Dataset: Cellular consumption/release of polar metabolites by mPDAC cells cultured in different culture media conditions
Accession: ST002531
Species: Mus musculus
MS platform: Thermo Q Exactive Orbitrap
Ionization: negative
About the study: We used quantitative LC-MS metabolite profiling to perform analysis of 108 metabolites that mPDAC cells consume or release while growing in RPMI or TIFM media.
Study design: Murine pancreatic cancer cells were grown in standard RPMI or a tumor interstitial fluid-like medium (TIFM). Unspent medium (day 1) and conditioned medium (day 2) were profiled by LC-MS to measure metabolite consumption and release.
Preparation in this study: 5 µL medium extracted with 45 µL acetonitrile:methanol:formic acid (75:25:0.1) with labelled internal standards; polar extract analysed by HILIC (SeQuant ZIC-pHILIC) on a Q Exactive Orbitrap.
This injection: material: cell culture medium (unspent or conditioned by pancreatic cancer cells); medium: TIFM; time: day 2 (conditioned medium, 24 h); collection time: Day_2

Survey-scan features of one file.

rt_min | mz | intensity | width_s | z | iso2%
8.82 | 294.906 | 2.5e4 | 24 | - | -
8.84 | 238.004 | 2.6e5 | 10 | - | -
8.84 | 334.859 | 6.2e4 | 14 | - | -
8.84 | 260.732 | 2.3e4 | 8 | - | -
8.84 | 258.735 | 2.2e4 | 5 | - | -
8.84 | 127.898 | 2.0e4 | 7 | - | -
8.86 | 236.006 | 2.3e5 | 11 | - | -
8.86 | 258.984 | 9.5e4 | 17 | - | -
8.86 | 410.840 | 8.3e4 | 11 | - | -
8.86 | 314.851 | 8.2e4 | 12 | - | -
8.86 | 408.842 | 8.1e4 | 10 | - | -
8.86 | 216.782 | 7.8e4 | 7 | - | -
8.86 | 178.817 | 5.2e4 | 11 | - | -
8.86 | 80.966 | 4.6e4 | 7 | - | -
8.86 | 180.815 | 2.5e4 | 10 | - | -
8.86 | 116.036 | 2.1e4 | 36 | - | -
8.88 | 251.065 | 9.1e4 | 14 | - | -
8.88 | 214.785 | 8.7e4 | 7 | - | -
8.88 | 312.853 | 7.4e4 | 12 | - | -
8.88 | 248.947 | 7.3e4 | 8 | - | -
8.88 | 246.949 | 6.1e4 | 10 | - | -
8.88 | 212.787 | 4.5e4 | 6 | - | -
8.88 | 218.780 | 3.8e4 | 7 | - | -
8.88 | 179.020 | 3.8e4 | 7 | - | -
8.88 | 176.819 | 3.1e4 | 12 | - | -
8.88 | 114.021 | 2.4e4 | 32 | - | -
8.88 | 241.021 | 2.1e4 | 6 | - | -
8.90 | 174.908 | 1.3e5 | 13 | - | -
8.90 | 284.985 | 2.0e4 | 7 | - | -
8.92 | 255.824 | 6.4e4 | 6 | - | -
8.92 | 261.000 | 6.1e4 | 11 | - | -
8.92 | 174.830 | 4.0e4 | 8 | - | -
8.92 | 180.928 | 3.4e4 | 5 | - | -
8.94 | 76.971 | 2.4e5 | 4 | - | -
8.94 | 290.993 | 1.5e5 | 11 | - | -
8.94 | 288.995 | 1.2e5 | 11 | - | -
8.94 | 214.997 | 7.3e4 | 6 | - | -
8.94 | 262.998 | 5.7e4 | 8 | - | -
8.94 | 365.892 | 4.9e4 | 10 | - | -
8.94 | 159.846 | 4.5e4 | 14 | - | -
8.96 | 176.906 | 1.3e5 | 14 | - | -
8.96 | 366.889 | 1.2e5 | 23 | - | -
8.96 | 169.835 | 1.2e5 | 14 | - | -
8.96 | 172.832 | 1.1e5 | 13 | - | -
8.96 | 181.073 | 7.6e4 | 13 | - | -
8.96 | 346.882 | 4.4e4 | 8 | - | -
8.96 | 138.876 | 4.4e4 | 6 | - | -
8.98 | 76.971 | 2.5e5 | 22 | - | -
8.98 | 194.053 | 2.1e5 | 17 | - | -
8.98 | 270.900 | 1.6e5 | 11 | - | -
8.98 | 167.838 | 1.2e5 | 11 | - | -
8.98 | 290.908 | 1.2e5 | 23 | - | -
8.98 | 171.833 | 7.0e4 | 11 | - | -
8.98 | 259.057 | 5.2e4 | 11 | - | -
8.98 | 191.058 | 3.4e4 | 7 | - | -
8.98 | 86.409 | 2.5e4 | 11 | - | -
9.00 | 170.835 | 2.0e5 | 12 | - | -
9.00 | 198.081 | 1.4e5 | 16 | - | -
9.00 | 338.032 | 9.6e4 | 7 | - | -
9.00 | 162.844 | 9.6e4 | 10 | - | -
9.00 | 164.841 | 6.6e4 | 12 | - | -
9.00 | 119.036 | 3.4e4 | 7 | - | -
9.00 | 136.879 | 2.9e4 | 6 | - | -
9.02 | 289.911 | 1.9e5 | 23 | - | -
9.02 | 135.896 | 1.3e5 | 23 | - | -
9.02 | 313.043 | 1.2e5 | 16 | - | -
9.02 | 423.932 | 1.1e5 | 12 | - | -
9.02 | 285.048 | 9.5e4 | 11 | - | -
9.02 | 252.069 | 9.0e4 | 14 | - | -
9.02 | 234.058 | 8.7e4 | 8 | - | -
9.02 | 349.020 | 7.0e4 | 8 | - | -
9.02 | 269.903 | 6.8e4 | 10 | - | -
9.02 | 329.155 | 5.8e4 | 7 | - | -
9.02 | 353.057 | 5.7e4 | 10 | - | -
9.02 | 96.945 | 5.3e4 | 6 | - | -
9.02 | 201.079 | 5.1e4 | 7 | - | -
9.02 | 391.889 | 4.9e4 | 10 | - | -
9.02 | 201.115 | 4.4e4 | 10 | - | -
9.02 | 161.844 | 4.0e4 | 8 | - | -
9.02 | 133.955 | 3.9e4 | 6 | - | -
9.02 | 205.875 | 3.7e4 | 6 | - | -
9.02 | 97.005 | 3.3e4 | 10 | - | -
9.02 | 280.073 | 3.3e4 | 7 | - | -
9.04 | 351.060 | 1.7e5 | 10 | - | -
9.04 | 158.035 | 1.6e5 | 6 | - | -
9.04 | 150.891 | 1.5e5 | 13 | - | -
9.04 | 273.103 | 1.4e5 | 10 | - | -
9.04 | 206.165 | 3.4e4 | 7 | - | -
9.04 | 320.557 | 3.0e4 | 11 | - | -
9.04 | 87.592 | 2.9e4 | 7 | - | -
9.04 | 85.200 | 2.9e4 | 11 | - | -
9.06 | 114.032 | 2.1e5 | 10 | - | -
9.06 | 152.885 | 2.0e5 | 15 | - | -
9.06 | 219.047 | 1.9e5 | 13 | - | -
9.06 | 208.926 | 1.6e5 | 19 | - | -
9.06 | 392.886 | 9.0e4 | 12 | - | -
9.06 | 334.965 | 8.3e4 | 7 | - | -
9.06 | 464.063 | 6.9e4 | 10 | - | -
9.06 | 208.923 | 6.6e4 | 14 | - | -
9.06 | 179.843 | 4.1e4 | 12 | - | -
